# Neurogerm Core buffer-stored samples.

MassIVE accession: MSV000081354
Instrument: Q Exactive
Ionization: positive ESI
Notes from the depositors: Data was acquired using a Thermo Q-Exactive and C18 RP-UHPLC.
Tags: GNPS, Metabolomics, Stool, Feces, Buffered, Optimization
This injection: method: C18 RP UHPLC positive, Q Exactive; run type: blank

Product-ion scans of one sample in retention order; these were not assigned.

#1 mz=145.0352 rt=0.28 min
strong (>30%): 84.9598 122.0192
medium (5-30%): 97.0076 102.9702 120.9808 121.9662
weak (<5%): 56.9652 72.0809 85.9634 86.0966 99.0440 128.1069 130.9818

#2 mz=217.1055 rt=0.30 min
strong (>30%): 194.9438 217.1052
medium (5-30%): 80.9481 105.9583 111.0439 128.9511 155.0702 157.0271 173.0808 176.1049 176.9714
weak (<5%): 76.8898 90.0626

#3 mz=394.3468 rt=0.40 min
strong (>30%): 394.3469
medium (5-30%): 95.0884 149.0237 150.0270 151.0281 347.7628

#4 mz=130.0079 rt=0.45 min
strong (>30%): 84.0809 87.0041 97.0076 113.9637
medium (5-30%): 71.9296 77.9990 88.9526 96.0093 107.9505 120.0236 125.9609
weak (<5%): 72.9375 78.9971 84.0446 86.0064 89.9400 111.9685

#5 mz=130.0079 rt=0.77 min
strong (>30%): 87.0041 97.0076 113.9637
medium (5-30%): 71.9294 77.9989 84.0808 88.9526 96.0092 107.9504 120.0237 125.9609
weak (<5%): 70.9421 72.9373 78.9971 84.0446 86.0064 89.9398 106.9632 111.9685

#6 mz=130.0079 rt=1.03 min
strong (>30%): 87.0041 97.0076 113.9637
medium (5-30%): 77.9989 84.0809 88.9525 96.0093 107.9503 120.0237 125.9610
weak (<5%): 68.9524 70.9424 71.9295 72.9374 78.9972 84.0445 86.0065 89.9398 111.9685

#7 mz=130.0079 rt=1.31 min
strong (>30%): 87.0041 97.0076 113.9637
medium (5-30%): 77.9989 84.0809 88.9525 96.0093 107.9506 120.0237 125.9610
weak (<5%): 70.9420 71.9295 78.9971 84.0445 86.0063 89.9400 106.9630 111.9684

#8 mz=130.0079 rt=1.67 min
strong (>30%): 87.0041 113.9637
medium (5-30%): 77.9988 84.0808 88.9526 96.0092 97.0076 120.0235 125.9609
weak (<5%): 71.9295 78.9974 84.0445 86.0064 89.9398 107.9505 111.9683

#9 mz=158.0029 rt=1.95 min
strong (>30%): 97.0077 106.9920 125.0026
medium (5-30%): 55.9349 78.9972 125.9611 128.9508 135.9455 146.9614 153.9560
weak (<5%): 72.9374 88.9684 90.9478 107.9503 111.9683 114.9716 158.0033

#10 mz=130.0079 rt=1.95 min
strong (>30%): 87.0041 113.9637
medium (5-30%): 77.9989 84.0809 88.9526 96.0093 97.0077 120.0236 125.9611
weak (<5%): 78.9973 84.0446 86.0065 89.9399 107.9506 111.9684

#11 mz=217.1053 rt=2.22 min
strong (>30%): 194.9435 217.1050
medium (5-30%): 80.9480 111.0441 128.9504 155.0701 176.1049 176.9725 193.9477 212.9551
weak (<5%): 50.9682 57.0628 75.9389 101.8880 113.0515 152.1908 191.9735

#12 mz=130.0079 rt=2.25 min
strong (>30%): 87.0041 113.9637
medium (5-30%): 84.0808 86.0065 88.9527 96.0093 97.0076 120.0235
weak (<5%): 71.9295 77.9987 84.0445 107.9506 111.9684 125.9608

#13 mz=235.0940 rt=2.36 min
strong (>30%): 57.0704 179.1066 235.0936
medium (5-30%): 84.0957 110.0961

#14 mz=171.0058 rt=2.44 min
strong (>30%): 122.0192 150.0142
medium (5-30%): 99.0034 125.9609 130.9663 132.0037 148.9771 149.9404 154.1228
weak (<5%): 90.9032 95.0856 107.9504 109.1014 131.9297 137.0963

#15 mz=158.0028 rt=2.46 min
strong (>30%): 97.0076 106.9919 125.0025
medium (5-30%): 55.9349 125.9609 128.9507 135.9454 146.9614 153.9560
weak (<5%): 56.9653 72.9373 73.9451 78.9972 88.9686 90.9477 90.9766 107.9503 114.9716

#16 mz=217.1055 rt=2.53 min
strong (>30%): 80.9479 176.1046 194.9431 217.1053
medium (5-30%): 90.9766 111.0440 155.0704 173.0812 176.9715 193.9474

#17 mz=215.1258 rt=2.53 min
strong (>30%): 215.1255
medium (5-30%): 81.0703 84.9601 95.0855 151.9370 154.1228 170.0556 187.1233
weak (<5%): 83.1198 89.1190 192.9489

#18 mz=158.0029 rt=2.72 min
strong (>30%): 97.0076 106.9920 125.0025
medium (5-30%): 55.9349 125.9610 128.9507 135.9454 146.9614 153.9559
weak (<5%): 56.9652 72.9374 73.9452 78.9972 88.9685 90.9476 90.9768 107.9503 114.9716

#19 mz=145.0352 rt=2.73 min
strong (>30%): 84.9598 122.0193
medium (5-30%): 81.0144 90.0196 97.0076 102.9702 120.9809 121.9662
weak (<5%): 99.0440 100.1121 145.0345

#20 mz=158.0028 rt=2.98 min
strong (>30%): 97.0076 106.9919 125.0025
medium (5-30%): 55.9349 78.9972 125.9609 128.9507 135.9454 146.9613 153.9560
weak (<5%): 56.9653 72.9373 88.9684 90.9480 90.9766 107.9506 114.9713

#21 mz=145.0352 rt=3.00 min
strong (>30%): 84.9598 122.0193
medium (5-30%): 81.0144 90.0196 97.0075 102.9703 120.9808 121.9662
weak (<5%): 62.9295 100.1120 145.0353

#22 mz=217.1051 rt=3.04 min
strong (>30%): 80.9480 194.9438 217.1050
medium (5-30%): 90.9767 155.0699 157.0261 173.0802 176.1043 176.9719

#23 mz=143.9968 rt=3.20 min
strong (>30%): 79.0180 84.9598 88.0232 122.0192
medium (5-30%): 56.9652 70.0128 97.0076 102.9702 120.0236 120.9808 121.9661
weak (<5%): 80.0161 81.0144 91.0278 97.0284

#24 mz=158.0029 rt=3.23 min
strong (>30%): 97.0076 106.9920 125.0025
medium (5-30%): 55.9349 78.9971 90.9767 125.9610 128.9507 135.9453 146.9612 153.9557
weak (<5%): 56.9652 72.9372 88.9686 90.9476 107.9505 114.9714 115.9639

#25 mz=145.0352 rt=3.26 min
strong (>30%): 84.9598 122.0192
medium (5-30%): 81.0144 90.0196 97.0076 102.9702 120.9808 121.9662
weak (<5%): 62.9295 100.1120 145.0354

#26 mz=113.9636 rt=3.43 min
strong (>30%): 71.0294 72.9374
medium (5-30%): 80.0346 90.9477 91.0011 96.0808 100.0243
weak (<5%): 62.0241 68.0498 69.0702 70.0655 79.0544 108.9582 113.9636

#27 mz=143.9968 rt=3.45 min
strong (>30%): 79.0181 84.9598 88.0232 122.0193
medium (5-30%): 56.9653 70.0128 102.9702 120.0236 120.9809 121.9661
weak (<5%): 60.0449 81.0145 90.0195 97.0076 97.0285

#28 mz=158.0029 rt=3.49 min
strong (>30%): 97.0076 106.9919 125.0025
medium (5-30%): 55.9349 56.9652 78.9972 90.9767 125.9609 128.9507 135.9456 146.9613 153.9563
weak (<5%): 72.9373 88.9684 90.9479 107.9503 114.9717

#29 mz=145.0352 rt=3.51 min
strong (>30%): 84.9598 122.0192
medium (5-30%): 81.0145 90.0196 97.0076 100.1121 102.9703 120.9810 121.9662
weak (<5%): 60.0449 62.9294 72.0092 103.9551

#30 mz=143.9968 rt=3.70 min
strong (>30%): 79.0181 84.9598 88.0232
medium (5-30%): 56.9653 70.0129 102.9702 120.0237 121.9661 122.0193
weak (<5%): 80.0161 81.0144 97.0076 97.0284 120.9809

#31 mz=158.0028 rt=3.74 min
strong (>30%): 97.0076 106.9920 125.0026
medium (5-30%): 55.9349 56.9652 78.9972 90.9766 125.9612 128.9508 135.9453 146.9613 153.9559
weak (<5%): 72.9372 88.9683 90.9477 102.0912 107.9503 114.9718

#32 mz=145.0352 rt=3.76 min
strong (>30%): 84.9598 122.0192
medium (5-30%): 81.0145 90.0196 97.0076 100.1121 102.9702 121.9662
weak (<5%): 62.9294 103.9558 120.9808 145.0354

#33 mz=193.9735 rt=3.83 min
strong (>30%): 135.0441
medium (5-30%): 58.0656
weak (<5%): 107.0489 154.1230 170.9728

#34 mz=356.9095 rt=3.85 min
strong (>30%): 90.9766 220.9349
medium (5-30%): 288.9200
weak (<5%): 71.8946 131.8987 139.9143

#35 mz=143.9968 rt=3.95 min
strong (>30%): 79.0180 88.0232
medium (5-30%): 56.9652 70.0128 84.9598 102.9702 121.9661 122.0192
weak (<5%): 80.0161 81.0144 90.0195 97.0076 97.0283 120.0236 120.9808

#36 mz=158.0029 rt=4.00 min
strong (>30%): 97.0076 106.9919 125.0026
medium (5-30%): 55.9349 56.9652 78.9971 88.9684 90.9767 125.9614 128.9508 135.9451 146.9613 153.9557
weak (<5%): 60.0447 72.9374 90.9475 102.0910 107.9503 114.9716

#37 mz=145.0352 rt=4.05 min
strong (>30%): 84.9598 121.9662 122.0193
medium (5-30%): 62.9294 81.0145 90.0196 97.0076 100.1120 102.9701
weak (<5%): 80.0160 103.9554 104.0085 120.9808 145.0351

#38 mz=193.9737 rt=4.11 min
strong (>30%): 58.0656 135.0441
medium (5-30%): 170.9727
weak (<5%): 107.0490 111.9683 129.9782 142.9782 154.1228

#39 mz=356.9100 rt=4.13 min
strong (>30%): 90.9766 220.9349
medium (5-30%): 288.9221
weak (<5%): 59.8946 120.0048 333.0086

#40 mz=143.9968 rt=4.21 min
strong (>30%): 79.0181 88.0232
medium (5-30%): 56.9653 70.0129 84.9598 102.9702 121.9662 122.0193
weak (<5%): 80.0161 81.0145 90.0195 97.0076 97.0285 120.0238 120.9809

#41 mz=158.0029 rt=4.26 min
strong (>30%): 97.0077 106.9921 125.0027
medium (5-30%): 55.9349 56.9653 78.9972 90.9768 102.0913 125.9609 128.9508 135.9454 146.9615 153.9561
weak (<5%): 72.9374 88.9685 90.9478 97.9913 107.9506 114.9716 115.9640

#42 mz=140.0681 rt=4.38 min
strong (>30%): 56.9653 74.0967 140.0683
medium (5-30%): 97.9912 98.9842 114.0889 116.9657
weak (<5%): 95.0855 111.0567 116.0022

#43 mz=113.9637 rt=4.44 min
strong (>30%): 71.0294
medium (5-30%): 72.9374 80.0346 90.9478 91.0012 96.0808 100.0244
weak (<5%): 62.0241 113.9638

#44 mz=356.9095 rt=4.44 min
strong (>30%): 90.9768 220.9348
medium (5-30%): 288.9213
weak (<5%): 160.0452 227.1283 252.1501 286.6944

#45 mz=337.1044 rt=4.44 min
strong (>30%): 337.1035
medium (5-30%): 53.8927 60.9566 72.9824 80.9482 95.1011 158.9481

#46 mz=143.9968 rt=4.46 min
strong (>30%): 79.0181 88.0232
medium (5-30%): 56.9653 70.0129 84.9598 102.9702 121.9662 122.0193
weak (<5%): 80.0161 81.0145 97.0285 120.0237 120.9809

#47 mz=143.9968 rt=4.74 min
strong (>30%): 79.0181 88.0232
medium (5-30%): 56.9653 70.0129 84.9598 121.9662 122.0193
weak (<5%): 81.0144 90.0196 97.0284 102.9702

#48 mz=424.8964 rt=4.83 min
strong (>30%): 90.9767 220.9347 288.9200
medium (5-30%): 80.9476 323.9908

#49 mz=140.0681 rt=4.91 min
strong (>30%): 56.9653 74.0967 140.0682
medium (5-30%): 97.9914 98.9841 116.9652
weak (<5%): 95.0855 97.0648 114.0887 116.0019 116.9730

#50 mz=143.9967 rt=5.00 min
strong (>30%): 79.0180 88.0232
medium (5-30%): 56.9652 70.0128 84.9597 121.9661 122.0192
weak (<5%): 81.0144 97.0284 102.9701

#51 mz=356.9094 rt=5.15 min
strong (>30%): 90.9766 220.9347
medium (5-30%): 288.9212
weak (<5%): 67.8838 69.0703 72.0517 95.9347
